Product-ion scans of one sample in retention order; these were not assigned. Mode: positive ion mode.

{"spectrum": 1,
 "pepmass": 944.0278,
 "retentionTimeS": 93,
 "mz_array": [518.978, 564.788, 581.884, 645.620, 689.005, 703.668, 733.278, 798.636, 831.733, 837.941, 881.554, 884.534],
 "intensity_array": [557, 514, 713, 500, 699, 656, 856, 999, 628, 628, 557, 542]}

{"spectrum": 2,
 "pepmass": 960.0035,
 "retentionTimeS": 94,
 "mz_array": [129.052, 256.265, 448.844, 452.988, 628.763, 638.950, 689.847, 755.993, 825.698, 861.527, 880.964, 886.287, 905.802, 918.769, 933.761, 958.002],
 "intensity_array": [936, 889, 983, 555, 762, 555, 777, 651, 857, 571, 999, 714, 587, 904, 714, 619]}

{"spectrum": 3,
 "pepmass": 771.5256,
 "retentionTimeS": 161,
 "mz_array": [219.844, 265.140, 325.165, 339.296, 398.256, 422.248, 423.235, 456.301, 457.303, 479.311, 509.321, 573.410, 575.412, 577.374, 595.393, 596.084, 596.392, 596.861, 597.391, 598.379, 601.771, 613.407, 614.405, 685.416, 700.700, 726.431, 730.937, 737.173],
 "intensity_array": [313, 245, 241, 254, 250, 381, 250, 309, 209, 313, 263, 436, 236, 263, 999, 227, 654, 213, 627, 245, 218, 976, 327, 227, 209, 313, 295, 213]}

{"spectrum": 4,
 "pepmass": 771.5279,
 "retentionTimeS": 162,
 "mz_array": [158.117, 199.096, 325.158, 340.213, 378.246, 398.248, 422.245, 456.280, 456.316, 479.302, 480.314, 497.327, 498.304, 528.333, 539.361, 551.380, 555.331, 565.990, 573.407, 574.415, 574.599, 577.373, 595.390, 596.391, 597.396, 607.818, 613.400, 614.398],
 "intensity_array": [207, 200, 204, 204, 185, 207, 360, 229, 189, 214, 207, 218, 233, 196, 211, 189, 214, 200, 414, 193, 193, 280, 650, 999, 189, 207, 421, 233]}

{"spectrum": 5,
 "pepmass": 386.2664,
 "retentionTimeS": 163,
 "mz_array": [108.895, 115.074, 116.104, 140.069, 158.113, 171.034, 225.944, 253.885, 265.879, 267.149, 270.865, 283.906, 298.050, 304.216, 304.722, 310.161, 313.283, 320.900, 337.021, 353.985, 360.872, 378.966, 384.188],
 "intensity_array": [338, 303, 303, 427, 276, 269, 338, 310, 269, 248, 255, 351, 282, 406, 296, 338, 310, 296, 331, 386, 310, 331, 999]}

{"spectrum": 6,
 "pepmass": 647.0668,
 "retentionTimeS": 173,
 "mz_array": [140.984, 146.956, 240.042, 246.150, 248.860, 273.020, 275.033, 290.040, 293.049, 337.196, 338.954, 341.995, 342.315, 347.829, 352.759, 353.985, 354.983, 355.986, 356.985, 357.983, 427.087, 431.874, 432.797, 438.340, 513.098, 528.731, 534.778, 625.026],
 "intensity_array": [65, 59, 56, 61, 56, 71, 74, 72, 53, 52, 123, 89, 76, 56, 64, 999, 125, 896, 350, 338, 55, 79, 67, 85, 94, 56, 63, 76]}

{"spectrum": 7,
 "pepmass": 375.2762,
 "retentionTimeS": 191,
 "mz_array": [99.081, 112.048, 115.076, 116.118, 125.098, 127.071, 156.137, 158.121, 159.123, 185.039, 201.079, 221.001, 229.005, 268.151, 287.906, 288.926, 296.212, 312.024, 314.192, 317.112, 322.137, 336.192, 338.000, 345.355, 347.050, 351.202, 357.245, 373.188],
 "intensity_array": [413, 422, 999, 500, 637, 784, 405, 879, 396, 396, 396, 508, 465, 586, 569, 405, 526, 439, 474, 577, 413, 491, 439, 431, 439, 405, 431, 569]}

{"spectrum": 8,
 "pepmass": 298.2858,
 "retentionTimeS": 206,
 "mz_array": [95.086, 120.080, 146.925, 177.929, 178.160, 182.883, 191.178, 197.082, 216.915, 223.118, 226.136, 250.253, 251.256, 262.257, 280.117, 280.262, 281.266, 282.268],
 "intensity_array": [55, 51, 71, 67, 41, 50, 47, 50, 47, 59, 65, 159, 42, 92, 71, 999, 233, 125]}

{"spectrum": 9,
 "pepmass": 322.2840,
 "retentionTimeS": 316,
 "mz_array": [139.148, 139.987, 176.024, 183.002, 185.925, 208.941, 209.943, 231.108, 236.750, 237.887, 241.231, 252.869, 261.145, 261.939, 275.043, 283.263, 286.830, 287.896, 318.176],
 "intensity_array": [709, 660, 725, 709, 596, 838, 725, 822, 919, 677, 838, 741, 838, 999, 628, 660, 822, 934, 822]}

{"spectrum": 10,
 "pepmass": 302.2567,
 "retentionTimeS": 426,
 "mz_array": [113.929, 114.094, 123.842, 189.861, 195.132, 207.953, 212.897, 218.269, 227.878, 252.865, 254.060, 261.151, 262.858, 267.771, 280.071, 282.279, 283.183, 287.295, 291.183, 300.097, 300.201, 300.249],
 "intensity_array": [627, 674, 581, 441, 465, 627, 569, 581, 453, 674, 476, 534, 999, 476, 511, 534, 476, 523, 592, 523, 511, 465]}

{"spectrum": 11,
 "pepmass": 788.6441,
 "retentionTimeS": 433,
 "mz_array": [104.107, 125.002, 175.149, 184.074, 185.073, 208.921, 298.975, 301.964, 339.290, 431.188, 438.119, 445.130, 505.806, 506.146, 508.360, 515.223, 649.529, 669.850, 674.007, 675.066, 718.246, 720.786, 724.669, 742.672, 744.827, 769.746, 785.508, 786.599],
 "intensity_array": [94, 118, 76, 999, 94, 115, 108, 82, 149, 95, 73, 74, 76, 78, 73, 71, 110, 70, 70, 74, 86, 71, 94, 87, 73, 70, 74, 181]}

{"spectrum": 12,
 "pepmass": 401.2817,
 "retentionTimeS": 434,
 "mz_array": [129.987, 137.841, 162.942, 175.112, 184.073, 193.964, 195.822, 221.132, 228.927, 274.272, 277.218, 307.863, 307.888, 317.995, 318.211, 321.215, 326.656, 335.853, 336.298, 344.210, 362.155, 362.787, 366.930, 378.072, 392.926, 398.173, 398.336, 399.212],
 "intensity_array": [241, 277, 302, 200, 999, 215, 251, 246, 200, 318, 220, 195, 184, 266, 226, 292, 313, 241, 241, 231, 184, 190, 251, 195, 266, 226, 236, 226]}

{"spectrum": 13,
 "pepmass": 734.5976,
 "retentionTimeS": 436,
 "mz_array": [124.996, 184.042, 184.073, 185.074, 248.967, 265.250, 340.294, 344.808, 371.187, 374.306, 377.269, 379.133, 379.272, 393.858, 453.298, 463.118, 527.205, 535.192, 550.358, 552.371, 591.644, 611.891, 644.727, 646.187, 655.740, 730.538, 731.406, 731.543],
 "intensity_array": [126, 65, 999, 111, 86, 86, 68, 65, 72, 68, 103, 83, 72, 66, 68, 71, 91, 86, 75, 91, 69, 68, 69, 71, 68, 98, 77, 145]}

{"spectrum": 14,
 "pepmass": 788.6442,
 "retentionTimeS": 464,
 "mz_array": [104.100, 124.938, 125.002, 150.055, 184.073, 185.071, 245.186, 256.963, 264.137, 335.303, 339.278, 343.929, 455.813, 518.901, 591.353, 641.276, 651.066, 692.907, 719.632, 731.222, 741.122, 747.957, 764.985, 784.582, 785.571, 785.613, 786.489, 786.609],
 "intensity_array": [64, 89, 72, 57, 999, 128, 54, 53, 89, 59, 78, 64, 65, 61, 64, 61, 61, 57, 64, 63, 81, 63, 61, 61, 68, 65, 68, 84]}

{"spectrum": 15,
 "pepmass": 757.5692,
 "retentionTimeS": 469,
 "mz_array": [158.969, 184.073, 185.085, 220.937, 239.242, 259.947, 282.775, 302.996, 313.287, 323.192, 339.284, 341.303, 395.846, 538.770, 551.502, 553.368, 573.474, 579.536, 604.542, 607.799, 677.276, 693.751, 696.069, 753.546, 754.532, 755.445, 755.503, 757.565],
 "intensity_array": [69, 999, 78, 72, 85, 64, 88, 62, 121, 103, 144, 70, 65, 74, 60, 65, 59, 65, 62, 77, 90, 65, 75, 74, 70, 139, 60, 62]}

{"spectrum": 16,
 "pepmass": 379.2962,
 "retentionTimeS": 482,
 "mz_array": [170.000, 205.086, 210.036, 225.042, 240.064, 248.048, 249.074, 249.979, 255.047, 268.906, 283.076, 301.125, 308.129, 311.101, 311.185, 317.172, 321.214, 326.761, 340.657, 341.201, 350.275, 377.268, 377.323],
 "intensity_array": [628, 589, 679, 589, 794, 705, 679, 500, 564, 743, 487, 589, 717, 615, 999, 500, 474, 884, 666, 500, 576, 500, 435]}

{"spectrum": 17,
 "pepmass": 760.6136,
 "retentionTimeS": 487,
 "mz_array": [140.836, 184.073, 184.110, 184.172, 202.111, 301.692, 339.287, 340.287, 477.876, 607.608, 723.508, 757.033],
 "intensity_array": [42, 999, 42, 50, 42, 61, 73, 81, 61, 41, 41, 43]}

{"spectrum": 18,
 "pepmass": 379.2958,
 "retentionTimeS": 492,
 "mz_array": [113.975, 119.091, 174.986, 182.069, 184.064, 223.053, 232.050, 232.087, 252.077, 254.072, 269.871, 275.063, 302.961, 303.103, 303.994, 317.307, 321.154, 334.159, 335.160, 341.290, 352.181, 359.272, 374.006, 376.249, 376.318, 377.149, 377.179, 377.319],
 "intensity_array": [274, 395, 344, 293, 375, 465, 331, 325, 356, 337, 369, 286, 293, 325, 312, 369, 312, 999, 572, 318, 293, 426, 280, 305, 802, 312, 363, 642]}

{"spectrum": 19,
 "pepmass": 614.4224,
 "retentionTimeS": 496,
 "mz_array": [103.035, 151.999, 170.000, 175.979, 180.043, 192.027, 197.036, 222.030, 223.026, 224.049, 239.091, 247.970, 250.061, 264.086, 276.079, 277.085, 278.098, 294.113, 295.093, 332.139, 333.152, 334.160, 335.165, 336.167, 337.166, 352.166, 374.314, 612.415],
 "intensity_array": [93, 100, 135, 97, 98, 115, 103, 102, 92, 132, 92, 98, 105, 112, 182, 250, 133, 98, 132, 260, 140, 999, 334, 98, 177, 143, 110, 102]}

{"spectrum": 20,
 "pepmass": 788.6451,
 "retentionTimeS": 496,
 "mz_array": [97.128, 101.899, 143.116, 146.979, 159.049, 184.073, 185.074, 200.046, 339.291, 423.813, 481.257, 507.280, 517.878, 532.233, 602.509, 603.495, 606.544, 622.846, 771.564, 784.579, 785.497, 785.588, 785.634, 786.640],
 "intensity_array": [44, 47, 54, 67, 43, 999, 120, 55, 53, 43, 48, 44, 43, 44, 50, 47, 47, 51, 50, 47, 72, 57, 69, 51]}

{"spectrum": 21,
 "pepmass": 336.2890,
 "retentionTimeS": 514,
 "mz_array": [160.122, 244.885, 265.957, 268.070, 268.259, 299.287, 300.880, 317.307, 317.747, 329.175],
 "intensity_array": [479, 643, 671, 616, 588, 684, 835, 999, 671, 684]}

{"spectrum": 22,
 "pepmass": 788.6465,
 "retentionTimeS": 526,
 "mz_array": [184.073, 339.293, 786.602],
 "intensity_array": [999, 61, 106]}

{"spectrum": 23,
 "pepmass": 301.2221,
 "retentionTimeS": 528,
 "mz_array": [135.111, 155.154, 161.869, 164.150, 174.152, 184.110, 187.170, 189.069, 189.937, 205.180, 212.958, 231.084, 237.905, 240.243, 241.247, 255.222, 257.247, 258.250, 259.258, 275.090, 275.258, 276.260, 279.250, 281.228, 282.273, 283.176, 299.178, 299.243],
 "intensity_array": [176, 167, 158, 155, 145, 148, 182, 161, 185, 139, 148, 133, 142, 192, 155, 158, 408, 999, 155, 142, 195, 220, 170, 136, 130, 136, 136, 142]}

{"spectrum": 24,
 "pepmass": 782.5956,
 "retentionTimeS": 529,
 "mz_array": [146.982, 184.072, 185.078, 222.032, 238.160, 239.234, 265.254, 270.156, 302.217, 400.204, 415.175, 424.141, 529.400, 577.254, 577.514, 577.603, 578.522, 579.535, 580.542, 585.601, 599.495, 600.503, 723.497, 724.506, 734.471, 779.535, 780.556, 780.621],
 "intensity_array": [394, 999, 104, 104, 85, 95, 194, 85, 133, 90, 88, 88, 133, 100, 174, 98, 152, 100, 95, 119, 92, 138, 140, 123, 95, 313, 145, 86]}

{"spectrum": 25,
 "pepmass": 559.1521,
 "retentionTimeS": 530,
 "mz_array": [173.077, 223.058, 241.076, 267.016, 268.996, 279.203, 281.054, 282.059, 299.081, 301.212, 302.210, 307.117, 310.242, 311.164, 319.135, 356.066, 357.076, 372.104, 373.099, 374.097, 393.850, 408.252, 427.812, 489.691, 490.303, 491.206, 491.255, 557.258],
 "intensity_array": [127, 291, 114, 114, 116, 133, 120, 133, 184, 999, 271, 116, 129, 120, 203, 114, 188, 144, 483, 319, 120, 125, 118, 118, 114, 116, 153, 195]}

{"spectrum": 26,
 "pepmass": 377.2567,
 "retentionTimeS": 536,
 "mz_array": [121.064, 123.145, 154.076, 162.911, 167.107, 189.009, 191.179, 201.766, 227.166, 232.077, 236.092, 244.132, 247.034, 252.135, 264.221, 309.118, 315.661, 317.212, 318.137, 333.277, 335.285, 341.300, 364.005, 372.987, 375.119, 375.157, 375.246],
 "intensity_array": [464, 495, 585, 555, 676, 414, 414, 646, 444, 999, 404, 515, 374, 353, 363, 495, 565, 414, 374, 414, 616, 475, 636, 374, 434, 384, 495]}

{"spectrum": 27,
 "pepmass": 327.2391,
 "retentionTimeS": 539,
 "mz_array": [116.073, 140.171, 165.179, 180.014, 185.156, 187.160, 198.028, 201.038, 205.197, 212.198, 214.194, 227.212, 232.090, 247.243, 249.256, 261.129, 265.248, 266.255, 267.264, 273.222, 277.130, 284.316, 285.266, 294.121, 315.910, 325.148, 325.231, 325.281],
 "intensity_array": [453, 504, 470, 419, 427, 470, 402, 495, 393, 427, 436, 436, 598, 504, 478, 513, 965, 478, 470, 581, 461, 538, 470, 453, 444, 444, 999, 555]}

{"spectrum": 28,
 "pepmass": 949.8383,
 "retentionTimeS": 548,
 "mz_array": [182.894, 201.165, 245.118, 307.951, 315.036, 380.230, 381.299, 382.296, 392.871, 441.248, 483.783, 563.461, 590.125, 591.497, 592.450, 592.502, 593.504, 594.514, 596.264, 670.500, 697.471, 774.019, 775.631, 796.632, 810.613, 810.720, 831.511, 946.682],
 "intensity_array": [65, 53, 77, 60, 57, 55, 279, 52, 64, 55, 54, 83, 57, 999, 102, 377, 147, 62, 52, 72, 63, 54, 58, 55, 106, 57, 55, 75]}

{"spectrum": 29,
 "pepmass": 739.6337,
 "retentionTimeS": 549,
 "mz_array": [184.071, 381.297, 382.299],
 "intensity_array": [102, 999, 255]}

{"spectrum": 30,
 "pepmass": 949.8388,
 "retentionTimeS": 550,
 "mz_array": [146.981, 189.083, 189.105, 281.041, 314.274, 381.298, 382.298, 410.785, 467.252, 481.760, 543.222, 546.366, 550.228, 553.013, 567.042, 572.151, 591.493, 591.814, 592.497, 593.534, 595.401, 625.515, 769.130, 772.538, 777.961, 779.571, 941.036, 946.549],
 "intensity_array": [82, 62, 94, 58, 62, 168, 183, 64, 82, 77, 74, 82, 64, 76, 62, 70, 999, 80, 388, 67, 65, 65, 59, 76, 67, 80, 62, 59]}

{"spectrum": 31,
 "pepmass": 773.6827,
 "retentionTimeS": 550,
 "mz_array": [109.103, 124.998, 135.113, 155.011, 184.076, 185.076, 213.039, 226.969, 263.233, 303.866, 313.279, 319.260, 337.270, 338.280, 339.288, 340.294, 341.290, 368.892, 385.286, 413.333, 430.908, 475.266, 572.832, 592.932, 598.448, 601.528, 752.868, 771.501],
 "intensity_array": [85, 65, 73, 88, 231, 79, 67, 90, 68, 84, 75, 72, 126, 91, 999, 310, 79, 68, 103, 64, 69, 83, 81, 67, 76, 71, 68, 221]}

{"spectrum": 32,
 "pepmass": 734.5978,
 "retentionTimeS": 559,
 "mz_array": [98.068, 98.984, 107.897, 119.915, 125.000, 130.001, 145.103, 184.072, 185.078, 186.072, 298.982, 304.181, 339.288, 381.299, 395.763, 441.223, 455.274, 486.781, 489.488, 559.313, 561.037, 563.513, 589.188, 667.156, 705.481, 731.522, 732.327, 732.418],
 "intensity_array": [51, 41, 44, 62, 56, 60, 44, 999, 132, 48, 54, 56, 53, 53, 41, 42, 44, 49, 47, 43, 41, 44, 58, 49, 45, 65, 51, 45]}

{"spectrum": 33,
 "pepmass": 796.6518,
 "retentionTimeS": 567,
 "mz_array": [125.000, 156.926, 176.994, 184.072, 195.003, 226.950, 248.255, 265.244, 265.961, 284.182, 339.288, 340.297, 340.922, 361.268, 362.909, 404.147, 441.299, 443.248, 457.227, 459.251, 460.249, 492.703, 558.697, 579.862, 657.571, 667.290, 750.675, 794.606],
 "intensity_array": [79, 76, 76, 999, 185, 237, 107, 87, 88, 99, 347, 93, 77, 95, 88, 82, 159, 87, 129, 379, 167, 85, 82, 80, 77, 80, 90, 82]}

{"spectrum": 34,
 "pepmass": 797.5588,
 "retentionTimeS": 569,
 "mz_array": [120.970, 121.108, 125.000, 126.889, 146.983, 158.964, 184.073, 185.069, 195.001, 226.963, 246.759, 289.272, 327.240, 339.287, 361.278, 365.301, 371.889, 393.191, 441.249, 442.235, 459.249, 460.255, 626.586, 736.565, 736.840, 794.500, 794.635, 795.508],
 "intensity_array": [60, 93, 62, 66, 75, 81, 999, 63, 122, 69, 60, 73, 60, 99, 68, 60, 66, 64, 71, 73, 283, 161, 67, 62, 75, 63, 60, 75]}

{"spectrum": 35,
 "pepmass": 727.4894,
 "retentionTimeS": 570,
 "mz_array": [129.989, 157.081, 159.085, 166.065, 184.073, 185.078, 186.078, 253.068, 262.887, 264.924, 305.182, 327.232, 365.137, 365.225, 367.247, 369.362, 385.212, 401.232, 406.149, 417.335, 485.115, 527.987, 564.024, 591.505, 592.507, 637.318, 674.758, 706.449],
 "intensity_array": [549, 538, 538, 637, 801, 549, 494, 659, 604, 483, 571, 615, 527, 571, 670, 670, 582, 483, 483, 483, 615, 615, 571, 999, 714, 483, 516, 538]}

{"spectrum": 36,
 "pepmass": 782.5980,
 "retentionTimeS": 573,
 "mz_array": [100.018, 118.991, 125.001, 135.113, 146.983, 184.073, 185.076, 200.953, 218.922, 226.950, 228.960, 249.263, 375.281, 399.171, 424.892, 516.625, 522.953, 575.535, 577.506, 580.538, 601.519, 645.526, 716.451, 723.504, 725.565, 735.788, 761.024, 780.514],
 "intensity_array": [55, 64, 55, 55, 95, 999, 57, 53, 53, 65, 57, 58, 54, 59, 55, 63, 58, 64, 116, 55, 53, 81, 55, 103, 52, 58, 53, 56]}

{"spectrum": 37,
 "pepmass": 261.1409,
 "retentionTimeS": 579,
 "mz_array": [139.042, 159.881, 207.762, 208.146, 212.839, 226.145, 246.859, 259.185],
 "intensity_array": [983, 935, 920, 634, 999, 650, 777, 650]}

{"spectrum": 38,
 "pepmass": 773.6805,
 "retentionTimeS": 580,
 "mz_array": [124.998, 137.100, 184.073, 185.077, 205.195, 226.879, 226.955, 247.242, 252.879, 265.971, 282.086, 285.283, 310.130, 313.285, 324.342, 337.274, 338.027, 339.289, 340.296, 393.318, 430.929, 601.527, 603.521, 627.553, 658.174, 769.551, 770.503, 771.488],
 "intensity_array": [87, 86, 874, 74, 74, 81, 107, 91, 78, 81, 81, 97, 77, 139, 78, 125, 83, 999, 127, 77, 78, 95, 77, 86, 77, 86, 106, 409]}

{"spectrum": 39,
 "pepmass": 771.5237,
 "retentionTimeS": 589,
 "mz_array": [125.020, 134.058, 146.981, 157.083, 158.962, 184.073, 185.075, 226.952, 271.154, 298.975, 313.266, 337.271, 338.883, 339.286, 340.293, 433.226, 434.235, 508.284, 561.291, 588.846, 602.529, 603.536, 666.956, 702.414, 725.436, 746.609, 767.525, 769.475],
 "intensity_array": [123, 141, 128, 123, 139, 999, 209, 361, 199, 128, 123, 141, 139, 531, 133, 350, 157, 128, 133, 126, 212, 131, 170, 141, 141, 154, 141, 149]}

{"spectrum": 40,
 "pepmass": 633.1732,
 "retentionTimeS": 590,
 "mz_array": [122.095, 173.028, 207.042, 226.957, 227.125, 245.072, 267.999, 268.295, 268.994, 271.069, 287.003, 300.066, 301.053, 326.693, 355.068, 356.085, 361.028, 362.921, 371.098, 372.097, 373.097, 432.086, 445.142, 483.897, 497.834, 601.938, 631.263, 631.357],
 "intensity_array": [472, 445, 454, 463, 445, 472, 618, 527, 563, 472, 536, 463, 454, 682, 600, 472, 799, 500, 845, 500, 999, 490, 463, 654, 463, 454, 582, 572]}

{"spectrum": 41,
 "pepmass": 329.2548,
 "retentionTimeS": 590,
 "mz_array": [137.130, 170.187, 234.213, 250.263, 259.092, 261.132, 264.707, 277.217, 282.297, 285.276, 286.278, 287.287, 299.061, 305.286, 311.284, 327.116, 327.209],
 "intensity_array": [488, 673, 557, 569, 662, 557, 557, 569, 581, 999, 964, 813, 441, 406, 511, 720, 929]}

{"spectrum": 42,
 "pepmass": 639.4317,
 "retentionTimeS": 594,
 "mz_array": [158.962, 188.037, 265.954, 283.257, 298.865, 306.897, 347.136, 362.928, 368.387, 368.876, 380.254, 393.195, 439.875, 443.269, 459.273, 487.238, 556.203, 571.326, 591.209, 614.410, 615.732, 635.346, 636.309, 636.364, 636.420, 636.665, 637.366, 637.922],
 "intensity_array": [481, 638, 541, 529, 457, 698, 493, 445, 578, 590, 481, 505, 469, 505, 518, 782, 626, 529, 541, 529, 662, 457, 565, 626, 481, 626, 999, 469]}

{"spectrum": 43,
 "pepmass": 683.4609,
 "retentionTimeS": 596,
 "mz_array": [99.079, 129.104, 129.987, 226.955, 275.182, 277.182, 301.212, 308.961, 362.920, 363.337, 383.878, 388.748, 408.180, 413.058, 436.954, 460.925, 463.294, 521.856, 571.903, 600.928, 613.330, 614.345, 617.516, 619.503, 631.575, 645.394, 679.110, 681.388],
 "intensity_array": [322, 303, 303, 213, 258, 329, 232, 251, 367, 245, 277, 238, 277, 290, 348, 283, 335, 271, 251, 399, 264, 329, 999, 290, 226, 264, 238, 232]}

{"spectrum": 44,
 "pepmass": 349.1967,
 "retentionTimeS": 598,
 "mz_array": [137.044, 137.130, 162.909, 165.074, 182.158, 191.094, 191.113, 216.916, 219.211, 227.200, 282.909, 293.132, 298.349, 313.270, 324.335, 333.270, 333.314, 346.170, 347.040, 347.135, 347.168],
 "intensity_array": [336, 372, 354, 318, 518, 472, 508, 354, 445, 418, 381, 454, 508, 427, 527, 345, 427, 481, 354, 999, 445]}

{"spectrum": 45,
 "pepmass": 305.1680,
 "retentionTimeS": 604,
 "mz_array": [172.986, 238.913, 245.109, 275.040, 287.154, 303.105, 303.141],
 "intensity_array": [440, 690, 690, 607, 773, 999, 904]}

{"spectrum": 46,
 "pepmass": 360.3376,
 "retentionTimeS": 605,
 "mz_array": [95.016, 158.963, 226.951, 227.953, 232.087, 250.259, 288.025, 289.082, 326.247, 326.745, 341.312, 342.297],
 "intensity_array": [423, 999, 870, 623, 552, 540, 423, 411, 693, 611, 576, 682]}

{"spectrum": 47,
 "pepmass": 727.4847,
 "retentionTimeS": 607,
 "mz_array": [104.958, 109.097, 119.084, 129.985, 131.083, 135.007, 175.146, 184.071, 206.164, 231.100, 266.282, 313.275, 349.169, 361.278, 363.284, 387.237, 392.296, 393.296, 394.302, 411.200, 484.275, 583.499, 615.243, 657.434, 710.393, 724.529, 725.416, 725.523],
 "intensity_array": [213, 189, 217, 385, 197, 225, 201, 453, 225, 209, 205, 285, 217, 505, 253, 205, 213, 999, 457, 213, 273, 261, 225, 253, 237, 269, 269, 345]}

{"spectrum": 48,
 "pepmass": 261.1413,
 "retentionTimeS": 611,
 "mz_array": [135.076, 135.924, 138.963, 173.990, 184.796, 231.929, 233.817, 237.056, 240.944, 245.134, 259.078, 259.121, 259.151],
 "intensity_array": [567, 431, 647, 579, 443, 669, 579, 545, 590, 409, 556, 613, 999]}

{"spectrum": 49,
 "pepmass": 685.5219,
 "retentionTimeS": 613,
 "mz_array": [127.999, 148.972, 217.104, 226.952, 253.106, 268.964, 313.284, 371.226, 410.297, 433.157, 493.140, 571.038, 617.510, 618.514, 619.553, 643.289, 644.294, 644.353, 645.295, 648.846, 663.262, 663.753, 664.271, 664.757, 666.262, 670.469, 683.237, 683.434],
 "intensity_array": [88, 85, 107, 148, 88, 101, 92, 103, 86, 92, 86, 90, 836, 492, 100, 992, 362, 98, 116, 88, 265, 122, 173, 214, 122, 96, 92, 999]}

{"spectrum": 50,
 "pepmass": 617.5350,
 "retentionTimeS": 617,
 "mz_array": [207.980, 226.942, 227.200, 256.967, 272.995, 277.116, 305.025, 309.073, 313.270, 314.239, 330.950, 333.107, 339.290, 450.157, 465.168, 487.361, 502.123, 537.225, 549.328, 577.326, 581.435, 597.729, 611.100, 613.296, 614.345, 615.017, 615.368, 615.416],
 "intensity_array": [505, 495, 484, 557, 557, 547, 452, 452, 705, 579, 537, 442, 442, 589, 579, 495, 495, 579, 452, 557, 463, 579, 495, 484, 999, 821, 778, 515]}

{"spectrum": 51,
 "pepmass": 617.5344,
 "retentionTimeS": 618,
 "mz_array": [218.057, 226.951, 255.928, 331.073, 339.303, 340.317, 352.229, 381.143, 386.216, 443.098, 453.133, 463.217, 469.296, 481.275, 486.268, 520.907, 533.561, 546.445, 558.232, 573.185, 585.356, 598.166, 614.344, 614.494, 614.740, 615.317, 615.516, 615.579],
 "intensity_array": [535, 547, 535, 690, 738, 690, 618, 512, 559, 690, 535, 583, 559, 678, 500, 583, 547, 678, 512, 512, 690, 523, 999, 523, 618, 607, 631, 916]}

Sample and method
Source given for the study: Homo sapiens
Mass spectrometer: maXis
Preparation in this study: Samples extracted with ethyl acetate or methanol; analysed by LC-MS/MS on a maXis qTOF instrument.
Clinical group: cystic fibrosis
Extract: methanol
Dataset: Lung cysticFibrosis tandemMS
